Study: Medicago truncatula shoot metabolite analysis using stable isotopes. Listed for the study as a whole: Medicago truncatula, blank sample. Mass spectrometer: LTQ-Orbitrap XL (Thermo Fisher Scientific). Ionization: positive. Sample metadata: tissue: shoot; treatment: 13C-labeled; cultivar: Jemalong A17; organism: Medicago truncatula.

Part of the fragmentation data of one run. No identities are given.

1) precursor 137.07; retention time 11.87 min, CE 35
Peak m/z: 81.11, 90.02, 94.98, 109.03, 118.94, 120.02
Abund: 6, 100, 7, 4, 10, 7

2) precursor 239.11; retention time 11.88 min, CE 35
Peak m/z: 133.14, 147.30, 148.13, 149.10, 177.20, 192.20, 193.20, 195.20, 196.22, 197.14, 203.30, 209.28, 210.29, 211.19, 221.08, 222.15, 223.17, 224.26
Abund: 27, 17, 34, 38, 25, 15, 21, 25, 28, 42, 13, 24, 76, 50, 100, 23, 25, 20

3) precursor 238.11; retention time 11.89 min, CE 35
Peak m/z: 147.05, 148.14, 149.20, 191.15, 192.20, 193.13, 196.09, 196.99, 201.97, 208.68, 209.39, 210.34, 214.46, 219.14, 220.09, 221.09, 222.40, 223.28
Abund: 13, 20, 12, 11, 17, 30, 58, 14, 8, 11, 47, 100, 12, 11, 58, 9, 16, 48

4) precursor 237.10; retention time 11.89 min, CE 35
Peak m/z: 86.09, 87.11, 146.22, 147.11, 177.18, 179.21, 190.13, 191.02, 191.97, 195.78, 208.15, 209.17, 212.27, 213.40, 219.05, 220.02, 221.13, 237.09
Abund: 15, 13, 7, 12, 8, 10, 10, 17, 6, 39, 9, 8, 17, 14, 100, 14, 25, 15

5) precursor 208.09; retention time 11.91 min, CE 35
Peak m/z: 74.08, 102.09, 120.08, 145.08, 146.08, 147.13, 151.10, 161.09, 162.07, 163.13, 165.16, 167.05, 179.10, 184.95, 189.08, 190.07, 191.08, 193.07
Abund: 43, 25, 35, 24, 83, 8, 14, 23, 43, 15, 12, 17, 7, 10, 15, 46, 100, 11

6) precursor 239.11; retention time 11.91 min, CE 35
Peak m/z: 133.12, 147.16, 148.09, 149.12, 177.13, 193.18, 195.11, 196.16, 197.17, 203.26, 209.21, 210.22, 211.25, 221.14, 222.14, 223.14, 224.25, 230.39
Abund: 24, 13, 32, 26, 16, 21, 21, 36, 26, 12, 24, 69, 50, 100, 17, 39, 20, 13

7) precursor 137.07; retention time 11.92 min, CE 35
Peak m/z: 81.10, 89.99, 95.01, 109.13, 118.93, 120.06
Abund: 5, 100, 7, 4, 8, 7

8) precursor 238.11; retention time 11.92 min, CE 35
Peak m/z: 147.14, 148.19, 149.20, 182.16, 192.24, 193.15, 196.09, 197.06, 208.54, 209.17, 210.19, 213.82, 214.94, 219.35, 220.15, 222.05, 223.15, 238.13
Abund: 18, 22, 7, 9, 13, 21, 52, 15, 8, 26, 100, 28, 9, 38, 42, 7, 50, 9

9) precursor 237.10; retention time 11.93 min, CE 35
Peak m/z: 147.16, 148.14, 149.21, 177.22, 179.14, 181.21, 190.99, 191.84, 195.29, 196.04, 209.24, 212.51, 213.42, 214.36, 219.07, 220.11, 221.30, 236.99
Abund: 13, 13, 9, 11, 9, 11, 17, 12, 10, 42, 11, 33, 49, 9, 100, 12, 20, 17

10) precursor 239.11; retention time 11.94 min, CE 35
Peak m/z: 148.04, 149.24, 191.38, 192.19, 193.18, 195.16, 196.23, 197.28, 209.16, 210.19, 211.19, 213.87, 215.35, 219.59, 220.23, 221.14, 222.04, 223.11
Abund: 26, 40, 24, 22, 47, 64, 40, 26, 47, 100, 42, 18, 19, 28, 36, 94, 43, 42

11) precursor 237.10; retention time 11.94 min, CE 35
Peak m/z: 87.14, 147.16, 148.13, 175.22, 179.14, 190.95, 191.96, 195.31, 196.03, 209.12, 212.48, 213.33, 216.40, 218.26, 219.16, 220.21, 221.12, 237.04
Abund: 11, 10, 12, 12, 11, 23, 13, 23, 18, 11, 55, 32, 11, 15, 100, 13, 20, 11

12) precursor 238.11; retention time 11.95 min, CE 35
Peak m/z: 147.13, 148.15, 149.19, 176.18, 182.20, 191.17, 192.16, 193.20, 196.18, 209.27, 210.26, 213.41, 214.12, 219.25, 220.16, 221.18, 223.26, 228.64
Abund: 32, 28, 11, 10, 13, 21, 16, 26, 68, 39, 100, 32, 23, 26, 48, 14, 52, 9

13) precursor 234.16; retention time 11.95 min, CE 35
Peak m/z: 169.01, 173.35, 186.34, 187.40, 188.50, 189.31, 201.92, 210.02, 210.86, 211.65, 216.87
Abund: 13, 4, 4, 5, 14, 11, 4, 54, 81, 10, 100

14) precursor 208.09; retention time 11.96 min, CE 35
Peak m/z: 73.99, 101.98, 118.09, 120.08, 145.12, 146.06, 161.17, 162.04, 163.10, 165.24, 166.29, 167.00, 185.17, 190.21, 191.12
Abund: 44, 29, 5, 36, 7, 100, 8, 53, 9, 5, 5, 9, 6, 25, 93

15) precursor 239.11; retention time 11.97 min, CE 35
Peak m/z: 148.12, 149.19, 179.19, 192.10, 192.99, 194.15, 195.22, 196.13, 197.22, 203.23, 208.13, 209.11, 210.16, 215.81, 220.11, 221.13, 222.31, 223.31
Abund: 34, 40, 21, 30, 32, 29, 90, 84, 39, 25, 18, 44, 100, 22, 41, 90, 56, 44

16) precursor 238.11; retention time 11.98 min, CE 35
Peak m/z: 147.17, 148.16, 149.14, 176.25, 182.11, 191.14, 192.02, 193.10, 196.27, 209.12, 210.16, 213.38, 214.21, 219.19, 220.05, 221.11, 223.11, 228.93
Abund: 23, 29, 18, 12, 9, 15, 14, 15, 60, 37, 100, 78, 21, 33, 44, 15, 43, 11

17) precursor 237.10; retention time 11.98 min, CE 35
Peak m/z: 86.12, 147.21, 174.38, 175.19, 179.33, 190.28, 191.23, 192.24, 195.14, 195.99, 209.18, 212.40, 213.34, 214.17, 219.09, 220.33, 221.12, 228.53
Abund: 12, 20, 16, 14, 11, 20, 25, 12, 14, 13, 12, 98, 59, 11, 100, 13, 12, 12

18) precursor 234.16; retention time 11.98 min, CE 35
Peak m/z: 169.12, 172.82, 173.92, 187.48, 188.45, 189.26, 201.86, 210.00, 210.85, 211.75, 216.86
Abund: 11, 5, 4, 6, 15, 8, 7, 57, 82, 8, 100

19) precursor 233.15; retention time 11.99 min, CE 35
Peak m/z: 167.98, 187.41, 188.29, 191.89, 209.00, 209.92, 210.68, 215.84
Abund: 10, 7, 9, 10, 17, 53, 6, 100

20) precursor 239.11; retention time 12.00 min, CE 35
Peak m/z: 148.19, 149.12, 193.23, 194.18, 195.09, 196.04, 197.15, 203.33, 204.30, 210.02, 211.15, 213.56, 215.80, 216.92, 220.25, 221.16, 222.18, 223.21
Abund: 26, 19, 29, 18, 32, 20, 22, 17, 24, 100, 16, 18, 17, 18, 20, 65, 35, 34

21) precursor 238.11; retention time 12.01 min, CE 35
Peak m/z: 135.11, 146.12, 147.14, 148.17, 149.10, 182.12, 191.44, 192.15, 193.26, 196.20, 204.80, 209.20, 210.29, 213.83, 219.24, 220.16, 221.27, 223.15
Abund: 6, 11, 25, 23, 13, 8, 22, 10, 19, 36, 7, 34, 100, 68, 31, 45, 20, 37

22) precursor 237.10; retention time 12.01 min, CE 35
Peak m/z: 86.20, 146.21, 147.09, 159.21, 172.27, 175.37, 179.07, 190.31, 191.19, 193.26, 194.88, 195.93, 201.20, 212.55, 213.40, 219.08, 220.17, 221.32
Abund: 12, 7, 11, 7, 7, 13, 10, 26, 16, 10, 14, 12, 7, 100, 79, 72, 16, 11

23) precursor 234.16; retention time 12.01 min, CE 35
Peak m/z: 169.04, 170.44, 173.37, 186.33, 187.38, 188.42, 189.22, 200.94, 201.86, 209.98, 210.87, 211.69, 216.29, 216.96
Abund: 15, 4, 5, 6, 8, 20, 15, 5, 6, 72, 100, 10, 17, 97

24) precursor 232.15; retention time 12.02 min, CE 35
Peak m/z: 167.01, 168.89, 174.23, 208.41, 209.10, 214.39, 215.03
Abund: 7, 11, 5, 9, 10, 19, 100

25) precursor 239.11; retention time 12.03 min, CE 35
Peak m/z: 147.02, 148.25, 149.28, 175.22, 191.25, 193.18, 194.18, 195.14, 196.21, 197.24, 203.03, 209.18, 210.28, 220.13, 221.16, 222.19, 223.08, 230.04
Abund: 27, 29, 42, 20, 22, 37, 32, 58, 40, 33, 22, 34, 100, 51, 56, 41, 23, 19

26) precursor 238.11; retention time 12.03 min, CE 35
Peak m/z: 146.08, 147.13, 148.09, 191.41, 192.20, 193.06, 195.24, 196.19, 197.23, 202.11, 209.34, 210.24, 213.40, 214.20, 219.43, 220.23, 223.23, 228.68
Abund: 13, 27, 34, 14, 8, 28, 10, 48, 8, 9, 41, 100, 60, 26, 27, 40, 31, 9

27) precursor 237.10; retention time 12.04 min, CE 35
Peak m/z: 87.09, 146.22, 147.09, 148.09, 175.21, 179.20, 190.15, 191.00, 195.99, 201.10, 203.51, 208.25, 212.38, 213.16, 213.85, 218.98, 219.96, 222.28
Abund: 9, 9, 20, 11, 11, 15, 29, 16, 7, 9, 7, 9, 100, 59, 24, 84, 10, 10

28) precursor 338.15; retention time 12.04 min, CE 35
Peak m/z: 152.07, 170.09, 320.26
Abund: 8, 7, 100

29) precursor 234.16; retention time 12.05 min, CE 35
Peak m/z: 168.97, 170.89, 173.73, 186.87, 187.99, 188.90, 189.62, 210.02, 210.86, 211.75, 216.26, 216.93
Abund: 16, 6, 5, 5, 12, 20, 4, 67, 100, 12, 16, 100

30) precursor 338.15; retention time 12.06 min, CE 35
Peak m/z: 108.11, 152.10, 170.07, 318.49, 319.26, 320.21, 321.23
Abund: 4, 10, 9, 6, 22, 100, 13

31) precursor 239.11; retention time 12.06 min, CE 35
Peak m/z: 74.10, 133.12, 147.22, 148.11, 149.28, 169.42, 177.18, 192.15, 193.35, 196.00, 197.25, 203.13, 210.07, 211.26, 221.15, 222.20, 223.26, 224.37
Abund: 13, 24, 29, 76, 50, 16, 17, 14, 19, 11, 24, 20, 41, 52, 100, 24, 19, 22

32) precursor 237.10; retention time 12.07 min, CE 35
Peak m/z: 86.01, 87.01, 146.24, 147.13, 148.11, 173.25, 175.16, 189.14, 190.25, 191.29, 196.02, 209.23, 212.38, 213.32, 214.26, 219.17, 220.20, 221.16
Abund: 11, 9, 10, 12, 15, 9, 9, 9, 17, 27, 9, 14, 100, 58, 18, 81, 11, 11

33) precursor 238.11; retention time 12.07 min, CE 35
Peak m/z: 73.11, 146.41, 147.07, 148.13, 149.12, 182.07, 191.39, 192.23, 193.21, 195.11, 196.13, 209.14, 210.28, 213.71, 219.15, 220.11, 221.17, 223.14
Abund: 11, 15, 30, 34, 22, 11, 17, 16, 21, 11, 49, 30, 100, 43, 27, 58, 16, 43

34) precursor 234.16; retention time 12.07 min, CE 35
Peak m/z: 169.00, 170.31, 173.86, 186.35, 187.44, 188.48, 189.29, 201.81, 209.97, 210.87, 211.64, 216.21, 216.97, 224.96
Abund: 15, 5, 4, 6, 8, 21, 12, 6, 82, 100, 10, 16, 92, 4

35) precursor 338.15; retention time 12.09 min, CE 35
Peak m/z: 152.05, 170.11, 302.02, 303.07, 319.23, 320.27, 321.28
Abund: 11, 11, 8, 6, 21, 100, 15

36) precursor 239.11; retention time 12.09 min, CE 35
Peak m/z: 74.01, 89.11, 133.03, 148.14, 149.21, 177.19, 193.10, 195.29, 196.14, 197.23, 203.20, 209.13, 210.29, 211.22, 214.76, 221.11, 222.14, 223.24
Abund: 27, 13, 26, 65, 65, 22, 14, 21, 15, 17, 13, 22, 48, 54, 14, 100, 23, 31

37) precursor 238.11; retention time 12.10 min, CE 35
Peak m/z: 147.13, 148.19, 149.13, 175.09, 177.08, 191.31, 192.22, 193.23, 196.16, 209.33, 210.17, 213.53, 214.27, 217.09, 219.41, 220.16, 221.12, 223.29
Abund: 28, 37, 10, 9, 11, 12, 14, 21, 52, 28, 100, 16, 10, 9, 15, 40, 16, 33

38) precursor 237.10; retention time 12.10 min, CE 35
Peak m/z: 86.04, 87.14, 135.16, 146.14, 147.17, 148.14, 179.21, 190.39, 191.19, 195.95, 201.26, 209.09, 212.49, 213.35, 219.12, 220.33, 221.19, 236.79
Abund: 15, 14, 11, 19, 25, 13, 10, 18, 23, 27, 12, 18, 59, 55, 100, 24, 32, 16

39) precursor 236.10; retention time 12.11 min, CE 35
Peak m/z: 86.02, 179.12, 189.74, 211.79, 218.17
Abund: 19, 5, 23, 100, 4

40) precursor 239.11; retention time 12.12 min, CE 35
Peak m/z: 133.08, 147.12, 148.12, 149.13, 193.15, 194.42, 195.17, 196.17, 197.05, 203.25, 209.20, 210.26, 211.24, 219.13, 220.21, 221.18, 222.09, 223.13
Abund: 23, 28, 68, 74, 59, 26, 65, 45, 38, 21, 39, 73, 23, 26, 56, 100, 36, 46

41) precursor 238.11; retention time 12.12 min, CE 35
Peak m/z: 73.01, 74.04, 147.05, 148.10, 149.11, 192.01, 193.12, 195.46, 196.16, 209.20, 210.20, 213.78, 217.12, 219.36, 220.15, 221.13, 222.22, 223.18
Abund: 9, 11, 45, 61, 17, 11, 27, 10, 46, 35, 100, 17, 11, 14, 45, 17, 13, 31

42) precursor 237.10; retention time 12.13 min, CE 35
Peak m/z: 86.00, 87.02, 146.11, 147.23, 148.11, 179.16, 191.19, 195.21, 196.01, 212.39, 213.17, 213.89, 218.41, 219.11, 220.11, 221.17, 222.14, 237.05
Abund: 11, 10, 14, 28, 15, 13, 17, 12, 32, 29, 11, 16, 13, 100, 15, 25, 11, 14

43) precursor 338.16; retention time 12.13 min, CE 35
Peak m/z: 152.15, 170.16, 302.86, 320.20
Abund: 9, 12, 10, 100

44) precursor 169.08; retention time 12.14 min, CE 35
Peak m/z: 109.02, 148.21, 151.07, 152.01, 156.80, 157.50
Abund: 11, 100, 9, 19, 40, 17

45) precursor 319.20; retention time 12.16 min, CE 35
Peak m/z: 107.08, 108.09, 175.23, 235.15, 256.26, 273.20, 274.10, 276.31, 278.20, 283.17, 289.12, 291.03, 299.10, 301.15, 302.10, 304.29, 309.92, 310.57
Abund: 87, 6, 6, 6, 13, 31, 72, 7, 7, 8, 7, 9, 9, 100, 91, 7, 14, 5

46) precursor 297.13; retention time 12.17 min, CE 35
Peak m/z: 129.06, 130.08, 191.02, 251.14, 256.01, 261.15, 268.86, 279.05, 281.23, 287.72
Abund: 48, 4, 10, 100, 6, 7, 21, 43, 7, 8

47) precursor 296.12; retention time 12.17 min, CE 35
Peak m/z: 128.99, 190.14, 224.21, 225.31, 245.39, 249.51, 250.13, 251.18, 252.17, 265.82, 266.99, 268.10, 272.63, 277.39, 278.22, 279.37, 281.31, 296.13
Abund: 100, 26, 10, 10, 12, 17, 68, 27, 10, 9, 16, 18, 9, 28, 61, 10, 19, 15

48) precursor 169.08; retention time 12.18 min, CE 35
Peak m/z: 109.01, 123.05, 141.16, 148.32, 151.14, 152.02, 156.31, 157.07
Abund: 19, 6, 5, 100, 12, 23, 4, 49

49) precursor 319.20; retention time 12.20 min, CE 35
Peak m/z: 107.08, 255.25, 256.26, 269.35, 273.04, 274.09, 275.29, 287.78, 300.32, 301.35, 302.17, 303.44
Abund: 100, 8, 5, 6, 45, 97, 5, 5, 10, 29, 16, 6

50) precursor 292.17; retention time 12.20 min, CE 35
Peak m/z: 107.12, 274.41, 275.03
Abund: 16, 29, 100

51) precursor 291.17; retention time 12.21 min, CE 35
Peak m/z: 107.16, 272.80, 273.42, 274.04
Abund: 17, 4, 15, 100

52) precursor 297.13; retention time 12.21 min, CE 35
Peak m/z: 129.00, 130.03, 191.15, 230.28, 251.08, 252.25, 253.17, 254.60, 260.50, 261.15, 268.48, 269.17, 279.16, 281.26, 288.08, 297.26
Abund: 100, 6, 31, 9, 61, 6, 6, 5, 4, 17, 10, 9, 54, 12, 4, 4

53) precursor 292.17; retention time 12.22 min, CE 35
Peak m/z: 107.03, 273.46, 274.12, 275.07
Abund: 30, 14, 98, 100

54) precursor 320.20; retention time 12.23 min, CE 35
Peak m/z: 107.08, 108.01, 274.20, 275.13, 302.25, 303.09, 304.92, 310.54
Abund: 100, 5, 31, 66, 14, 24, 4, 5

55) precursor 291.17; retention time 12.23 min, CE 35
Peak m/z: 107.08, 273.38, 274.06
Abund: 14, 26, 100

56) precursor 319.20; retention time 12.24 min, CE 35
Peak m/z: 107.03, 273.23, 274.05, 299.09, 300.34, 301.16, 302.11, 309.79
Abund: 100, 21, 80, 6, 5, 14, 16, 6

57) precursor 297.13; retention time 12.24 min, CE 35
Peak m/z: 129.02, 130.05, 190.07, 191.20, 204.23, 230.19, 251.17, 261.16, 269.18, 279.00, 280.15, 281.30
Abund: 100, 5, 5, 30, 6, 6, 38, 26, 5, 35, 6, 7

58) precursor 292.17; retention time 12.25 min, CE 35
Peak m/z: 107.05, 273.97, 275.04
Abund: 30, 100, 99

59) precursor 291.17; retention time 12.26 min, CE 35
Peak m/z: 106.97, 273.94
Abund: 13, 100

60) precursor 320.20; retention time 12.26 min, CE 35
Peak m/z: 106.95, 108.00, 273.41, 274.23, 275.04, 302.27, 303.05
Abund: 100, 5, 4, 36, 73, 12, 14

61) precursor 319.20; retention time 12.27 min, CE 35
Peak m/z: 107.05, 212.90, 272.61, 273.50, 274.18, 299.01, 301.18, 302.07, 310.35
Abund: 100, 4, 5, 36, 81, 21, 19, 13, 5

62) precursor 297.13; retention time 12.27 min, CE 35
Peak m/z: 129.11, 191.09, 204.29, 230.75, 251.26, 253.23, 261.21, 279.13, 280.35, 281.14
Abund: 100, 19, 5, 7, 22, 4, 15, 33, 5, 7

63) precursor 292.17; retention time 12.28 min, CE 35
Peak m/z: 107.05, 274.07, 275.03
Abund: 27, 100, 85

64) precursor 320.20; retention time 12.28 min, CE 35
Peak m/z: 107.06, 108.17, 228.20, 274.15, 275.03, 277.58, 284.14, 291.46, 302.23, 303.12
Abund: 100, 5, 4, 29, 92, 4, 5, 6, 22, 28

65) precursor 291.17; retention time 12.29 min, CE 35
Peak m/z: 107.06, 273.96
Abund: 13, 100

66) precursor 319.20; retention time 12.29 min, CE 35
Peak m/z: 107.03, 228.11, 255.22, 272.89, 273.97, 299.25, 301.02, 302.13, 310.34
Abund: 100, 4, 6, 26, 94, 9, 38, 17, 4

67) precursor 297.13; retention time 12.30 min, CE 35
Peak m/z: 129.10, 191.08, 204.29, 212.86, 229.98, 246.39, 251.22, 252.23, 253.13, 256.11, 261.16, 268.35, 269.14, 278.99, 280.23, 281.28
Abund: 100, 20, 5, 4, 4, 4, 46, 4, 7, 4, 12, 6, 11, 38, 4, 4

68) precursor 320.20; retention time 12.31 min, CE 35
Peak m/z: 107.08, 170.29, 260.09, 272.69, 274.05, 275.13, 279.34, 284.26, 285.18, 290.97, 297.66, 299.02, 301.31, 302.13, 303.00, 304.21, 307.10, 311.88
Abund: 100, 5, 7, 6, 70, 57, 6, 5, 5, 5, 5, 13, 31, 36, 43, 10, 6, 8

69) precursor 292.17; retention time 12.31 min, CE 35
Peak m/z: 107.10, 208.80, 274.42, 275.08, 277.20
Abund: 19, 5, 35, 100, 6

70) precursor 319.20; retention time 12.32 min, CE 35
Peak m/z: 107.05, 227.28, 234.21, 251.49, 256.12, 257.20, 269.59, 272.53, 273.53, 274.27, 275.45, 276.43, 283.21, 299.08, 300.57, 301.24, 302.21, 310.11
Abund: 100, 5, 5, 6, 4, 5, 6, 7, 63, 74, 5, 6, 5, 12, 13, 30, 43, 5

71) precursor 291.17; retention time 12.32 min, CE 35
Peak m/z: 107.02, 273.41, 274.04
Abund: 15, 29, 100

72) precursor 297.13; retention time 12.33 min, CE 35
Peak m/z: 129.03, 130.09, 135.13, 190.28, 191.13, 241.22, 251.13, 252.34, 253.32, 256.07, 261.08, 269.16, 278.43, 279.21, 280.17, 281.26, 283.33, 287.70
Abund: 100, 5, 6, 6, 20, 6, 50, 10, 9, 6, 9, 7, 13, 63, 10, 24, 6, 6

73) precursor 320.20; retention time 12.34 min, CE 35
Peak m/z: 107.00, 133.22, 152.15, 266.22, 271.28, 273.39, 274.12, 275.09, 278.15, 279.12, 284.29, 293.19, 301.52, 302.26, 303.00, 304.08, 311.89, 318.28
Abund: 91, 9, 12, 9, 14, 26, 72, 75, 9, 11, 13, 9, 67, 33, 100, 15, 17, 9

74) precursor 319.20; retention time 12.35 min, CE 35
Peak m/z: 106.98, 152.17, 226.99, 256.16, 262.45, 265.86, 273.07, 274.10, 283.20, 286.51, 290.42, 294.95, 298.98, 300.21, 301.20, 302.10, 303.35, 310.39
Abund: 100, 6, 6, 12, 6, 7, 28, 93, 10, 6, 8, 6, 12, 11, 51, 64, 8, 12
